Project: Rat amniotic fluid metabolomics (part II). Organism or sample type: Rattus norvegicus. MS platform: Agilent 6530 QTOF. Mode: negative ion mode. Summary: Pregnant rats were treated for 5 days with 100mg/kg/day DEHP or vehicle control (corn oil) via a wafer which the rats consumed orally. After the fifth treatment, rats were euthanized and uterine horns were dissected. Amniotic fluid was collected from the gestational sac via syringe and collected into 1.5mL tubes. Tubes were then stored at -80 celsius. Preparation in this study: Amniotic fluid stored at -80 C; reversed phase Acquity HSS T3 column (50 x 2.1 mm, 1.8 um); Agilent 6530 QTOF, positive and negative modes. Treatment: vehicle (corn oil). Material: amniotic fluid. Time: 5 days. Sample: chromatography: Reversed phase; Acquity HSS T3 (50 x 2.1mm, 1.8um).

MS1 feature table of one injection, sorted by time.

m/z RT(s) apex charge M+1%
764.581 1510 4.0e3 1 51
149.919 1510 1.5e3 - -
768.521 1510 1.2e3 1 38
195.849 1510 1.1e3 - -
140.902 1510 1.1e3 - -
886.550 1510 1.0e3 - -
699.480 1510 9.5e2 - -
184.900 1510 1.2e3 - -
440.891 1512 1.3e3 - -
125.874 1512 1.2e3 - -
191.863 1513 1.7e3 - -
230.874 1513 9.8e2 - -
183.857 1513 9.1e2 - -
184.902 1514 1.2e3 - -
260.909 1514 1.1e3 - -
393.165 1514 9.2e2 - -
842.532 1514 2.9e3 1 52
904.501 1514 1.5e3 1 49
972.492 1514 1.2e3 1 61
910.522 1515 1.4e3 - -
284.877 1516 1.3e3 - -
232.916 1516 1.2e3 - -
148.935 1516 9.8e2 - -
440.888 1516 1.5e3 - -
268.852 1516 1.1e3 - -
284.929 1516 9.2e2 - -
188.902 1517 1.4e3 - -
102.934 1518 4.4e3 - -
574.220 1518 1.7e3 1 28
508.878 1518 9.1e2 - -
858.592 1518 2.1e3 1 55
584.250 1518 1.5e3 1 33
988.546 1518 9.1e2 1 65
926.568 1519 9.8e2 1 48
284.873 1519 9.4e2 - -
780.569 1519 1.2e3 1 63
221.902 1519 9.8e2 - -
857.611 1520 1.4e3 - -
777.565 1520 1.0e3 - -
872.613 1520 1.0e3 1 35
